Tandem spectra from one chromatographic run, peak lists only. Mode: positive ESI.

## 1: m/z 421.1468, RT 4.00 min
BEGIN PEAKS
	421.1501  999
	419.2373  239
	173.1272  85
	233.0759  84
	237.0575  75
	229.1477  73
	351.1411  67
	373.1835  65
	95.0474  63
	223.1490  54
	291.0788  54
	419.3135  54
	167.1068  50
	189.1094  50
	401.1465  49
	279.1533  48
	261.0892  46
	179.1039  44
END PEAKS

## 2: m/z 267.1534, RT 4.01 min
BEGIN PEAKS
	267.1544  999
	205.1959  331
	147.1150  303
	167.1025  275
	215.0329  275
	99.0390  237
	163.0777  227
	265.1504  227
	153.1333  218
	251.1341  204
	91.0536  194
	249.1538  194
	141.0674  185
	247.0512  185
	234.9774  180
	265.1994  151
	86.9059  52
END PEAKS

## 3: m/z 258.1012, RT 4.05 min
BEGIN PEAKS
	164.0811  999
	105.0352  827
	215.0266  713
	197.0124  612
	180.0072  301
	163.0567  255
	176.0127  255
	101.0656  243
	160.9781  194
	232.9501  188
	240.0907  175
	179.0108  166
	191.0685  160
	160.9935  151
	132.9685  148
	114.9744  138
	241.1377  135
	163.0839  120
END PEAKS

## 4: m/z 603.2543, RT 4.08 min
BEGIN PEAKS
	365.1345  999
	261.1092  290
	366.1360  234
	367.1469  28
	365.0438  28
	367.1866  24
	367.2170  22
	262.1135  21
END PEAKS

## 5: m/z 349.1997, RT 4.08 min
BEGIN PEAKS
	349.1987  999
	347.1470  196
	173.1224  103
	96.0911  86
	109.0994  86
	181.0410  85
	297.2167  85
	163.0701  84
	93.0618  82
	278.2081  79
	249.1465  75
	185.0411  71
	196.0894  71
	161.0561  69
	105.0356  65
	347.1927  65
	149.0605  62
	187.1488  60
END PEAKS

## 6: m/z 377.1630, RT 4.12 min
BEGIN PEAKS
	258.1014  999
	295.0865  434
	160.9948  303
	313.0929  205
	178.9993  155
	215.0313  146
	296.0791  137
	197.0125  122
	105.0378  101
	258.0550  97
	277.0712  91
	149.0595  91
	249.0992  72
	190.9971  70
	206.1015  69
	233.0217  68
	259.1089  67
	145.0573  61
END PEAKS

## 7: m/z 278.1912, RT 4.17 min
BEGIN PEAKS
	233.1299  999
	218.1072  409
	192.0916  252
	91.0561  205
	205.0899  171
	191.0782  167
	117.0670  145
	95.0892  143
	179.0761  137
	197.0271  135
	215.0247  130
	193.1017  124
	260.2010  124
	259.0975  118
	216.0894  113
	233.0940  113
	163.1526  111
	235.1286  111
END PEAKS

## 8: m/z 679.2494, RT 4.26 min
BEGIN PEAKS
	365.1360  999
	337.1004  551
	366.1388  203
	338.1056  106
	367.1992  48
	365.0345  35
	131.0794  34
	149.0586  30
	367.1487  28
	241.1497  25
	366.0042  25
	369.0809  25
	328.0983  24
	385.2057  23
	407.1898  23
	236.1180  22
	472.1642  22
	179.1066  21
END PEAKS

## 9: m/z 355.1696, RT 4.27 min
BEGIN PEAKS
	235.1344  999
	175.1103  262
	295.1459  236
	160.9969  160
	295.0619  149
	336.1664  149
	335.1787  138
	353.2434  138
	304.0060  133
	353.1791  131
	353.2038  129
	297.1474  116
	109.0670  114
	275.1971  112
	257.1396  107
	293.2527  101
	131.0875  100
	336.2613  90
END PEAKS

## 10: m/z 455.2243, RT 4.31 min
BEGIN PEAKS
	337.1000  999
	453.2870  977
	212.0963  886
	253.1239  829
	267.1407  795
	291.1957  795
	365.1743  783
	439.2310  783
	440.2657  783
	166.0965  772
	267.1690  772
	453.2092  761
	338.0825  738
	137.0579  670
	399.2191  613
	419.2728  602
	301.1081  590
	227.1120  579
END PEAKS

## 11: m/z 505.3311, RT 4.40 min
BEGIN PEAKS
	505.3345  999
	454.3250  62
	429.2332  61
	296.0814  58
	337.1041  58
	219.1758  57
	97.0992  50
	261.0926  50
	261.1253  49
	489.3028  49
	233.0843  49
	461.2877  49
	105.0294  48
	311.2013  44
	237.1064  43
	464.3347  43
	503.2857  43
	109.0668  42
END PEAKS

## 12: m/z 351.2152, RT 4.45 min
BEGIN PEAKS
	351.2122  999
	349.2065  147
	349.1660  131
	267.0562  110
	95.0817  66
	333.2932  64
	285.1563  62
	293.1701  61
	165.1255  57
	243.1151  51
	239.0506  48
	166.0919  48
	209.0563  48
	250.1191  46
	295.0212  46
	333.1113  45
	332.1639  44
	279.1671  43
END PEAKS

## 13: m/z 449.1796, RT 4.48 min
BEGIN PEAKS
	449.1797  999
	447.2432  153
	447.2088  137
	384.1048  109
	413.1649  98
	122.0635  91
	150.0688  89
	108.0900  88
	431.2143  83
	221.0847  79
	411.2408  79
	183.0364  72
	333.0995  72
	341.2342  72
	333.1979  71
	367.1890  71
	432.0831  69
	261.0861  66
END PEAKS

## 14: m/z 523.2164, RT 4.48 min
BEGIN PEAKS
	523.2198  999
	521.3435  147
	463.1961  126
	403.1768  57
	219.1808  54
	424.4778  53
	283.1238  48
	291.1875  45
	228.1670  41
	223.1107  40
	159.1187  39
	183.1095  39
	464.1217  39
	521.2881  38
	505.2810  37
	520.2780  35
	507.2882  32
	365.1595  32
END PEAKS

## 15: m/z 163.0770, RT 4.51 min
BEGIN PEAKS
	163.0765  999
	105.0346  453
	160.0335  105
	109.0367  35
	105.0081  21
END PEAKS

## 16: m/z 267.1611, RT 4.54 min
BEGIN PEAKS
	249.0520  999
	95.0713  731
	208.1413  707
	207.1302  670
	262.9803  633
	81.0637  584
	167.1074  584
	233.1941  536
	265.1291  524
	249.0780  475
	223.0496  426
	265.0554  378
	179.0597  219
END PEAKS

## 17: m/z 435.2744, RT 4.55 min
BEGIN PEAKS
	435.2774  999
	415.1921  165
	433.2788  156
	433.2399  141
	189.1176  134
	149.0642  113
	163.0582  110
	225.1206  103
	207.1003  101
	245.1400  101
	233.0771  100
	379.2742  98
	173.0435  91
	249.0951  91
	232.7673  89
	397.2570  89
	385.1880  86
	359.2386  82
END PEAKS

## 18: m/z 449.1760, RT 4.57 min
BEGIN PEAKS
	449.1752  999
	429.2610  510
	227.1306  383
	259.1461  224
	241.1456  203
	447.2904  172
	430.2426  168
	229.0764  154
	245.1282  151
	447.2726  144
	411.2218  130
	367.1584  128
	189.0788  120
	237.0688  120
	261.1660  118
	343.0190  118
	412.1942  116
	148.9846  113
END PEAKS

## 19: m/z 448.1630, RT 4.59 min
BEGIN PEAKS
	149.0616  999
	149.0220  328
	193.0831  313
	237.0717  218
	341.1064  202
	429.2431  189
	430.2538  139
	241.1393  136
	150.0339  135
	411.2388  130
	105.0345  127
	259.1586  124
	89.0619  96
	227.1317  92
	342.1124  91
	281.1070  89
	194.0927  86
	227.0786  80
END PEAKS

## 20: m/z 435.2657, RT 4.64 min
BEGIN PEAKS
	433.2500  999
	262.1716  769
	417.2863  701
	179.0190  678
	209.1392  597
	317.1595  574
	232.0620  563
	265.1769  563
	237.0683  551
	184.0974  540
	419.2715  540
	417.2519  528
	246.1431  517
	379.1774  517
	433.1989  517
	215.1366  505
	418.2327  494
	177.1361  482
END PEAKS

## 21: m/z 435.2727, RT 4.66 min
BEGIN PEAKS
	433.2648  999
	433.2281  611
	245.1486  458
	357.2064  426
	279.0364  371
	330.1055  371
	400.2476  338
	417.1888  338
	165.0980  317
	210.0810  311
	294.1655  311
	293.1401  289
	233.0851  278
	175.0614  267
	271.1422  267
	259.1427  262
	317.1960  251
	339.2095  246
END PEAKS

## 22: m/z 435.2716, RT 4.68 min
BEGIN PEAKS
	435.2752  999
	433.2614  268
	233.0738  120
	336.1920  117
	197.0771  114
	245.1427  108
	246.0833  106
	152.1082  99
	365.1986  95
	233.2003  90
	433.2237  90
	217.0339  81
	131.0727  80
	381.2721  80
	247.1027  78
	227.1278  77
	418.2627  77
	125.0956  75
END PEAKS

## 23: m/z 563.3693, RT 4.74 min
BEGIN PEAKS
	563.3772  999
	561.3500  259
	373.1806  114
	228.1353  113
	374.1895  113
	227.1233  109
	446.2367  107
	251.1981  100
	337.1126  99
	249.1016  95
	353.0866  95
	262.1030  93
	259.0890  90
	321.1674  90
	324.1707  90
	195.1238  88
	337.0091  88
	307.1391  85
END PEAKS

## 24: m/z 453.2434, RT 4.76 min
BEGIN PEAKS
	451.2702  999
	451.2268  523
	303.1653  378
	388.3257  347
	245.1445  311
	263.1205  305
	149.0547  285
	164.1300  280
	244.0980  280
	265.0781  280
	279.1619  280
	376.1878  274
	409.0083  274
	124.0785  269
	181.1244  269
	233.1145  269
	297.1638  269
	146.0854  264
END PEAKS

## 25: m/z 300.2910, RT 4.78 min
BEGIN PEAKS
	300.2937  999
	280.2568  189
	245.2107  175
	281.1729  175
	185.1649  144
	160.1247  125
	109.1054  122
	266.2497  117
	233.0824  115
	247.2566  110
	197.1523  105
	202.0341  98
	240.2373  96
	97.1016  91
	257.1849  89
	253.1727  86
	283.2484  74
	200.9594  67
END PEAKS

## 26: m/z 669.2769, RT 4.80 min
BEGIN PEAKS
	669.2707  999
	489.2034  164
	549.2276  141
	667.3314  135
	337.0994  131
	609.2594  128
	355.2424  94
	353.1159  88
	209.1291  76
	365.1302  73
	338.0991  67
	175.1107  64
	285.1395  64
	251.1881  62
	155.0844  62
	429.1599  58
	585.9875  54
	281.1460  53
END PEAKS

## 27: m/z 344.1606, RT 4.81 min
BEGIN PEAKS
	163.0758  999
	105.0357  170
	240.2207  152
	241.2254  90
	164.0762  72
	254.2428  43
	149.1339  38
	236.1409  37
	177.0496  31
	97.0694  30
	231.9829  29
	189.8219  29
	289.1712  29
	342.2436  29
	83.0504  28
	160.8066  28
	342.1783  27
	145.0561  26
END PEAKS

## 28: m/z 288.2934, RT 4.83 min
BEGIN PEAKS
	88.0720  999
	143.1116  734
	179.1538  612
	245.0793  591
	249.1524  571
	209.0454  561
	279.1062  541
	214.9869  510
	150.1001  500
	111.0872  490
	139.1496  490
	207.0599  428
	254.1903  398
	143.0881  347
	253.2048  285
	171.8125  194
	106.0808  184
	158.0163  184
END PEAKS

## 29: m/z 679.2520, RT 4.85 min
BEGIN PEAKS
	365.1364  999
	337.1035  423
	366.1407  187
	338.1130  99
	365.0639  52
	335.2256  50
	367.1116  37
	337.0357  31
	367.1461  30
	335.1951  28
	366.0729  21
END PEAKS

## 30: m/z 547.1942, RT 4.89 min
BEGIN PEAKS
	337.1040  999
	338.1127  271
	233.0732  245
	547.1885  62
	305.1736  43
	544.2919  41
	365.1360  40
	318.0905  38
	337.2318  37
	423.1011  37
	545.3307  37
	205.1275  35
	335.1649  33
	172.9528  32
	238.0582  31
	357.0764  30
	363.1903  30
	195.1022  29
END PEAKS

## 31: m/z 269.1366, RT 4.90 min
BEGIN PEAKS
	269.1350  999
	212.9250  227
	183.1063  175
	229.2167  168
	267.2405  160
	220.0208  152
	252.9764  132
	267.1534  132
	135.0706  126
	251.1478  126
	149.0990  121
	251.2058  116
	189.1552  114
	151.1121  111
	251.1158  111
	121.0873  103
	247.2380  95
	255.1448  90
END PEAKS

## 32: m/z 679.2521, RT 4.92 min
BEGIN PEAKS
	365.1350  999
	337.1018  489
	366.1414  219
	338.1064  124
	337.0327  33
	367.1232  32
	335.0881  31
	677.3066  21
END PEAKS

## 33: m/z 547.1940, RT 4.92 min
BEGIN PEAKS
	337.1056  999
	335.0907  180
	233.0788  133
	338.1052  106
	545.2804  75
	337.2369  69
	337.0179  52
	338.0466  40
	545.3214  34
	307.1450  33
	339.1208  29
	365.1399  29
	189.1595  28
	334.2029  28
	140.0611  27
	331.2232  27
	448.3354  27
	142.9796  26
END PEAKS

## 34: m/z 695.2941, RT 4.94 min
BEGIN PEAKS
	695.2838  999
	635.2734  158
	381.2121  109
	365.1431  104
	95.0465  102
	155.0807  97
	352.0993  93
	515.2288  93
	575.2545  92
	337.0986  89
	353.2111  85
	183.1194  81
	335.0770  76
	636.2411  76
	635.1997  71
	576.2308  70
	253.1645  67
	383.1722  64
END PEAKS

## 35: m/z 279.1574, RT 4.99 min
BEGIN PEAKS
	279.1595  999
	201.1384  104
	176.1129  99
	213.0123  93
	191.1790  87
	179.0531  62
	233.1066  57
	233.1420  57
	245.2259  51
	177.1619  48
	149.1408  36
	223.1210  36
END PEAKS

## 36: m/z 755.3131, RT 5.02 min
BEGIN PEAKS
	755.3026  999
	695.2910  193
	635.2742  179
	575.2524  161
	515.2249  136
	576.2589  129
	696.3067  111
	575.2234  109
	635.1758  95
	253.1621  85
	255.1405  83
	91.0545  80
	727.1941  80
	253.0060  76
	99.0372  72
	752.3654  72
	515.1943  71
	313.1779  70
END PEAKS

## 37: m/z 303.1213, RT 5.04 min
BEGIN PEAKS
	303.1245  999
	163.0636  135
	149.0530  102
	132.0886  90
	99.0876  89
	175.1497  76
	256.1458  74
	261.1712  74
	151.1537  70
	267.1969  68
	242.0683  65
	267.0956  65
	286.2917  65
	228.1365  62
	231.0578  59
	285.2125  55
	189.1204  50
	285.1689  50
END PEAKS

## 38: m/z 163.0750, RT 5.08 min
BEGIN PEAKS
	163.0776  999
	105.0335  994
	117.0387  150
END PEAKS

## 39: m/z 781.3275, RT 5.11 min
BEGIN PEAKS
	781.3342  999
	721.3086  158
	279.1714  126
	661.3188  94
	280.1873  89
	482.2197  89
	661.2529  89
	722.3041  85
	737.0140  72
	417.2333  63
	121.0984  60
	374.9961  60
	521.2661  56
	421.1967  55
	172.0896  53
	569.1204  53
	235.1076  51
	267.0852  50
END PEAKS

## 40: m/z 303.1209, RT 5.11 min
BEGIN PEAKS
	256.2683  999
	197.0186  447
	301.3028  425
	257.2568  395
	193.0356  365
	248.8752  343
	256.2031  328
	214.0464  321
	285.2256  306
	179.1537  298
	287.2665  283
	301.1519  246
	192.1067  194
END PEAKS

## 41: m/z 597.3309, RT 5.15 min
BEGIN PEAKS
	597.3266  999
	409.2205  168
	595.3317  69
	189.1116  49
	577.2900  40
	283.1580  39
	595.2960  39
	389.2526  35
	337.1129  34
	595.3926  34
	354.2123  33
	255.1968  32
	261.1111  32
	125.1007  32
	390.1838  32
	437.2249  32
	362.1789  31
	595.2251  31
END PEAKS

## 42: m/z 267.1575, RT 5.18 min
BEGIN PEAKS
	125.0997  999
	265.1579  542
	129.0599  503
	249.1838  364
	121.0955  356
	205.1509  341
	263.0790  325
	171.0996  317
	205.1640  279
	205.0773  263
	149.1370  186
	129.9057  155
	129.9679  155
	78.9368  139
	102.0532  139
	207.7908  124
	173.1366  108
END PEAKS

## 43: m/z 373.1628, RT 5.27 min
BEGIN PEAKS
	373.1613  999
	268.2574  710
	269.2727  361
	150.0813  208
	149.0629  178
	277.2256  151
	167.0353  148
	291.1225  143
	287.1022  134
	267.1621  129
	333.0537  121
	327.2043  119
	139.0574  109
	207.0525  106
	268.2245  106
	369.2310  94
	340.2401  89
	343.1783  84
END PEAKS

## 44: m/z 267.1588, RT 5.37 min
BEGIN PEAKS
	267.1550  999
	265.1438  220
	257.9293  143
	251.1024  130
	215.0063  98
	249.0975  98
	97.0903  96
	153.0772  77
	264.9082  77
	249.1416  70
END PEAKS

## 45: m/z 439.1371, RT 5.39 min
BEGIN PEAKS
	439.1397  999
	267.0526  250
	109.1086  154
	394.3286  152
	320.1312  148
	277.2236  139
	418.2650  136
	314.2299  127
	141.0664  123
	421.1929  123
	160.9913  121
	305.1608  118
	258.3109  116
	219.1516  114
	418.0800  114
	327.0817  112
	267.1788  103
	285.0562  101
END PEAKS

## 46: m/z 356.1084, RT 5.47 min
BEGIN PEAKS
	149.0604  999
	105.0347  303
	356.1102  148
	178.9966  128
	160.9866  124
	311.0447  116
	311.0816  116
	267.0438  107
	301.1906  80
	348.1898  72
	150.0688  66
	215.0323  65
	285.0615  61
	215.0153  60
	197.0139  59
	118.0484  56
	151.0765  55
	267.0902  54
END PEAKS

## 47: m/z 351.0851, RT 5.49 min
BEGIN PEAKS
	149.0607  999
	349.1968  390
	349.1543  234
	106.0324  190
	331.0422  161
	267.0585  127
	273.0767  125
	265.1616  123
	235.1759  120
	110.0744  118
	151.0905  112
	153.0824  100
	208.1033  98
	243.2225  91
	151.0274  89
	346.1978  87
	105.0242  82
	268.0519  71
END PEAKS

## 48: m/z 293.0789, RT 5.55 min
BEGIN PEAKS
	293.0787  999
	149.0613  130
	277.2200  46
	291.1891  35
	150.0596  32
	112.0873  29
	291.1678  28
	277.1992  26
	235.1259  24
	247.1871  23
	265.1319  23
	151.1159  21
	192.0871  20
	165.1261  20
	275.1827  19
	286.9857  19
	203.0325  18
	266.2256  18
END PEAKS

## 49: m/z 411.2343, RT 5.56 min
BEGIN PEAKS
	411.2287  999
	163.1388  189
	162.1227  182
	210.8861  180
	111.1200  158
	353.2026  144
	351.1685  137
	353.1818  133
	307.1042  126
	109.1063  124
	221.1516  110
	141.0880  106
	375.2173  106
	409.3572  106
	355.1909  99
	169.0542  81
	201.0939  79
	255.1503  79
END PEAKS

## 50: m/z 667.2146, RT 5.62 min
BEGIN PEAKS
	337.1036  999
	338.1141  193
	355.1463  110
	337.0394  109
	353.1497  99
	233.0651  82
	355.1736  81
	351.1866  81
	373.2415  66
	353.2135  65
	665.4011  63
	353.0706  61
	225.1416  56
	349.2027  55
	350.2253  53
	447.6812  52
	95.0423  51
	355.2092  50
END PEAKS

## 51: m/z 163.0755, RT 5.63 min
BEGIN PEAKS
	163.0780  999
	105.0313  411
	95.0843  79
END PEAKS

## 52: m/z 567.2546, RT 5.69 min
BEGIN PEAKS
	337.1048  999
	565.3458  170
	338.1158  162
	337.0261  144
	513.3218  130
	249.1703  126
	149.0616  120
	251.1329  120
	175.1164  116
	147.0904  115
	361.2438  115
	339.1021  111
	234.0760  109
	334.2076  107
	338.0764  103
	533.2905  103
	359.1596  101
	393.1741  99
END PEAKS

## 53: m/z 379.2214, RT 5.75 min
BEGIN PEAKS
	297.2406  999
	175.0176  992
	249.0835  907
	377.1898  830
	193.0214  661
	209.1088  554
	377.3451  554
	218.0759  538
	305.1586  538
	349.2013  492
	279.1369  484
	150.0625  469
	195.0351  461
	261.1114  461
	183.0454  446
	161.0640  415
	195.1149  415
	174.9900  384
END PEAKS

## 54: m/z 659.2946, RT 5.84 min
BEGIN PEAKS
	345.1805  999
	337.1102  161
	346.1828  114
	365.1382  58
	338.1080  57
	345.1167  56
	233.0562  44
	617.2551  41
	336.2142  30
	331.1399  29
	341.1767  28
	295.2248  26
	188.1090  26
	333.1912  25
	641.4847  25
	349.2120  25
	133.0876  24
	593.3676  24
END PEAKS

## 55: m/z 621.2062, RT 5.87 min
BEGIN PEAKS
	337.1021  999
	307.2354  210
	338.1117  194
	619.3372  147
	263.1390  134
	298.1248  129
	123.0634  123
	619.4147  114
	307.1985  113
	177.1101  108
	321.0437  106
	482.2617  104
	177.0913  103
	342.2616  99
	187.0963  98
	332.1370  93
	440.3264  91
	247.9214  88
END PEAKS

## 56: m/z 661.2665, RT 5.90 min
BEGIN PEAKS
	347.1541  999
	337.1077  629
	349.2118  457
	337.2343  275
	346.3080  265
	659.3643  257
	348.1341  254
	365.1247  234
	177.1173  211
	659.3103  211
	624.4280  205
	349.1641  193
	346.1530  175
	277.2129  172
	344.2831  167
	345.1828  162
	309.9887  154
	96.0744  149
END PEAKS

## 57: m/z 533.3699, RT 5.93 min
BEGIN PEAKS
	337.1014  999
	531.3754  889
	531.2480  703
	531.2734  478
	170.0499  381
	183.0782  313
	292.2433  305
	513.4083  288
	149.0599  279
	531.3347  275
	193.0728  271
	279.1576  271
	366.1297  271
	517.3099  271
	326.2771  267
	362.1441  263
	374.3087  258
	335.1819  254
END PEAKS

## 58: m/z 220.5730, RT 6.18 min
BEGIN PEAKS
	105.0314  999
	163.0710  423
	163.0433  243
	99.0784  239
	215.0195  230
	199.0615  188
	197.0150  102
END PEAKS

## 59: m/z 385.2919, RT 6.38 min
BEGIN PEAKS
	385.2900  999
	383.2173  63
	264.1007  57
	135.1210  55
	342.1729  51
	349.2428  47
	279.1492  44
	264.1363  41
	338.2077  41
	157.1094  38
	383.2829  38
	361.2128  37
	365.2033  37
	383.1749  37
	208.1469  26
	332.1864  19
	337.1261  19
	127.1631  17
END PEAKS

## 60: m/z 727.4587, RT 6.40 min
BEGIN PEAKS
	727.4544  999
	375.1909  53
	232.1393  43
	133.0925  42
	433.2205  40
	641.3477  35
	222.1611  34
	221.1499  33
	177.1190  29
	209.0966  29
	725.4841  27
	227.1268  27
	195.1512  26
	366.0963  26
	430.2010  26
	431.2682  26
	434.3016  26
	287.1479  26
END PEAKS

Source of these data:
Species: Homo sapiens
Mass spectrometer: maXis
Material: skin swab
Clinical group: deceased
Extract: 80% methanol
Treatment: decomposition of donor body outdoors
Method: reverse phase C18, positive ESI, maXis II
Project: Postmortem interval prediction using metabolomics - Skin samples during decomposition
